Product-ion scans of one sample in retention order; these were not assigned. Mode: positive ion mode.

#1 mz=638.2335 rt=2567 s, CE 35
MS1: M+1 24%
- abundant [over 20%]: 210.9745 212.1068 301.1499 319.1291 320.1322 440.9689 442.0741 458.9611 515.3104 621.3669
- less abundant [5 to 20%]: 367.2590 406.2293 423.1720 424.0807 460.0162 501.3405 607.3192 620.6366

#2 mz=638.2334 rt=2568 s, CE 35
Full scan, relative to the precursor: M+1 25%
- abundant [over 20%]: 211.0184 319.1252 441.0931 459.1464
- less abundant [5 to 20%]: 392.9836 405.1965 422.3749 423.0542 458.3276 476.1244
- low abundance [up to 5%]: 231.0363 249.0483

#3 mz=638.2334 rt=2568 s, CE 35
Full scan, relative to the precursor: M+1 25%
- abundant [over 20%]: 211.0745 212.1018 301.1677 319.1084 441.0495 459.0541 621.3121
- less abundant [5 to 20%]: 320.1690 353.0852 367.2606 392.8947 405.2054 406.1533 423.0203 442.0168 458.3238 460.1093 515.3533

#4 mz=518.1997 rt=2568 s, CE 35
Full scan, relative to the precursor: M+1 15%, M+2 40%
- abundant [over 20%]: 209.1641 371.2101 389.2582 443.3035
- less abundant [5 to 20%]: 181.0324 190.9608 204.8445 244.9709 286.1883 310.2169 425.2011 455.2290 500.3115 501.3162
- low abundance [up to 5%]: 268.1855 314.1389 343.2220

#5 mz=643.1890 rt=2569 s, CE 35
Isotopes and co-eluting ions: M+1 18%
- abundant [over 20%]: 395.3184 481.2604 599.2932
- less abundant [5 to 20%]: 437.2738
- low abundance [up to 5%]: 557.3693

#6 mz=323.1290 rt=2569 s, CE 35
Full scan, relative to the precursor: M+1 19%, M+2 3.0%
- abundant [over 20%]: 160.9966 199.0961 291.1421 295.1469
- less abundant [5 to 20%]: 136.9254 217.1265 259.0635 263.1715 292.2244 305.2233 308.2124
- low abundance [up to 5%]: 231.1208

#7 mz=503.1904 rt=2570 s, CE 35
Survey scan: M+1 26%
- abundant [over 20%]: 311.1414 323.2308 341.1696
- less abundant [5 to 20%]: 160.9968 175.0628 291.2295 485.0436

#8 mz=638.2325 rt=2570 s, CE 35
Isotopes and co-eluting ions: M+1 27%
- abundant [over 20%]: 211.0017 212.1331 301.2216 319.1169 442.0502 458.7158 459.5413 460.2454 621.2225
- less abundant [5 to 20%]: 231.0033 320.2311 337.2654 405.0798 422.8927 424.0529 440.9653 476.2098 477.1849

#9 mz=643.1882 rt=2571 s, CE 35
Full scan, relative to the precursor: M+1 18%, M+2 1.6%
- abundant [over 20%]: 395.1988 437.2189 481.1909 599.2520
- less abundant [5 to 20%]: 557.3878

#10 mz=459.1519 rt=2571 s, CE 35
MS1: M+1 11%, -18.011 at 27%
- abundant [over 20%]: 183.1065 223.1387 287.2343 301.1691 319.2149 330.2048 423.2209 441.0840
- less abundant [5 to 20%]: 137.0449 206.9879 209.1403 241.1714 249.0291 337.0567 367.8173 393.8403 404.9805 412.9643

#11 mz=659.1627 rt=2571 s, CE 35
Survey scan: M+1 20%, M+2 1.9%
- abundant [over 20%]: 497.2426 615.1972
- less abundant [5 to 20%]: 411.1389
- low abundance [up to 5%]: 453.1425

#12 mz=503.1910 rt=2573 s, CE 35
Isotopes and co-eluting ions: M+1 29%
- abundant [over 20%]: 311.1519 312.1863 323.1883 324.2104 341.0612
- less abundant [5 to 20%]: 161.0241 175.0709 291.2511 342.1200 485.0334 486.2876
- low abundance [up to 5%]: 179.0975 217.0395

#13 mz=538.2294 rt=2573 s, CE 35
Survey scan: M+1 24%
- abundant [over 20%]: 311.2119 502.9371
- less abundant [5 to 20%]: 227.1043 290.1345 323.2587 329.1227 341.2016 358.9448 520.3009

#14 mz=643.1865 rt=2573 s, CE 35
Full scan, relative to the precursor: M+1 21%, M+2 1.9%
- abundant [over 20%]: 395.1997 437.2947 481.2205 599.2854
- less abundant [5 to 20%]: 557.2408

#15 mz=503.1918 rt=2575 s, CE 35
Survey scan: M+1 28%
- abundant [over 20%]: 311.2403 323.2057
- less abundant [5 to 20%]: 161.0276 175.0739 291.2445 341.0862 485.2128

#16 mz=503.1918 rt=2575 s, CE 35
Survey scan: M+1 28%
- abundant [over 20%]: 312.2497 323.1871 324.1271
- less abundant [5 to 20%]: 160.9711 175.0648 217.0206 291.2086 292.1611 311.1225 341.1996 342.1734 486.3251
- low abundance [up to 5%]: 179.1084 485.2527

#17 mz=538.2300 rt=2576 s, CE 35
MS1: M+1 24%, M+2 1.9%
- abundant [over 20%]: 227.2152 311.2451 323.3149 503.1455 520.2889 529.4411
- less abundant [5 to 20%]: 272.1716 358.9758 387.0093 406.2351 441.0709 448.1898 461.4955 464.7058 484.3445 494.4254 506.4663 523.0641

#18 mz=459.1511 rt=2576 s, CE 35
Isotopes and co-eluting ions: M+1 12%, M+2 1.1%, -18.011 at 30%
- abundant [over 20%]: 182.9713 207.0408 223.0848 301.1248 319.1500 337.1551 397.2356 423.1656 441.0852
- less abundant [5 to 20%]: 209.1526 211.1264 287.2330 330.1516 360.1675 405.0775 413.3072 431.4707 441.6958

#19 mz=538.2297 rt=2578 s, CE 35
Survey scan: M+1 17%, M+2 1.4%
- abundant [over 20%]: 502.4209 503.1263 520.2214
- less abundant [5 to 20%]: 227.1041 311.2950 323.2073 341.1132 358.9026 376.1783 387.9387 456.2610 507.1653 521.3792
- low abundance [up to 5%]: 436.2686 477.7455 495.3381 529.7244

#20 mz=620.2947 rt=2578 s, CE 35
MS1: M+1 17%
- abundant [over 20%]: 392.2415 487.3849 505.3671 507.3429 576.4745 602.3474 603.3168
- less abundant [5 to 20%]: 374.2838 515.4048 558.4031 585.2760
- low abundance [up to 5%]: 489.3322 517.2479

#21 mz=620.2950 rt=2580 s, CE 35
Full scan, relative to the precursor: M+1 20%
- abundant [over 20%]: 392.2141 487.3211 505.2718 507.2178 576.3832 602.3127 603.3753
- less abundant [5 to 20%]: 374.2954 558.4286 585.3845
- low abundance [up to 5%]: 584.2307

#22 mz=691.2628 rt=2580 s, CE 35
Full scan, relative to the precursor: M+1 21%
- abundant [over 20%]: 313.0424 528.3657 557.9651 672.3135 673.1782 682.3430
- less abundant [5 to 20%]: 376.8826 419.3534 492.2775 529.2073 531.0770 549.3717 607.3406 619.8515 641.5814 647.1513 654.4955 655.3358

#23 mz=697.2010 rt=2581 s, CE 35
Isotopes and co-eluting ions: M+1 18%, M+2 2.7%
- abundant [over 20%]: 271.0671 403.2061 433.2029 565.2656
- less abundant [5 to 20%]: 564.6166

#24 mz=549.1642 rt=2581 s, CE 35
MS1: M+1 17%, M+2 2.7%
- abundant [over 20%]: 301.1607 325.2369 343.2115 417.1402 475.7957 487.3049 513.2036 530.2394 531.2572
- less abundant [5 to 20%]: 179.1013 197.1842 205.2233 265.0013 297.2766 409.3691 419.3422 466.8494 489.2614

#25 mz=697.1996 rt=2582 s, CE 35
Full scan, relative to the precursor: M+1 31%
- abundant [over 20%]: 271.0856 433.2015 565.1000
- less abundant [5 to 20%]: 403.1984

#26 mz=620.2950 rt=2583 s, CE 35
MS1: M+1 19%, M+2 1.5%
- abundant [over 20%]: 392.2925 487.4008 505.2573 507.2994 576.3976 602.3194 603.3069
- less abundant [5 to 20%]: 374.2978 489.2484 558.3947 585.4074

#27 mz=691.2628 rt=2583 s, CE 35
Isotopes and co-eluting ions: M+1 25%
- abundant [over 20%]: 288.2064 558.3375 672.2678 673.1953
- less abundant [5 to 20%]: 312.9076 420.3408 442.1292 509.3782 511.3450 513.4455 514.2436 538.7656 549.1660 559.5334 628.4832 629.5391 645.1334 647.3118

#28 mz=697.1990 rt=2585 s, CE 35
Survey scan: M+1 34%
- abundant [over 20%]: 271.1501 433.1611 565.1061
- less abundant [5 to 20%]: 403.2887

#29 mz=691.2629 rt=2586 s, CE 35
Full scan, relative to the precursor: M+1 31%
- abundant [over 20%]: 270.1557 313.1038 420.3373 421.4990 528.6697 549.3611 558.3456 559.1586 649.5812 657.6291 658.2878 672.5229 673.2493
- less abundant [5 to 20%]: 328.2747 537.2507 543.8943 577.0148 617.0294

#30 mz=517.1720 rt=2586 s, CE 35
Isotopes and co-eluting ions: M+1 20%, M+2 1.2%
- abundant [over 20%]: 231.0378 311.1057 337.1323 355.0051 443.3814 452.2021 452.8233 471.1981 472.7891 473.4595 499.3072 508.1970
- less abundant [5 to 20%]: 201.0782 433.0826 453.9455 463.4580 495.6725 498.3655

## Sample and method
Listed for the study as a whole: Petroselinum crispum, blank sample
Mass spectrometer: LTQ-FT (Thermo Fisher Scientific)
Sample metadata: organism: Petroselinum crispum; treatment: cultivation shelf grown, 34S labeled; tissue: root
Title: LC-MS analysis of parsley
Accession: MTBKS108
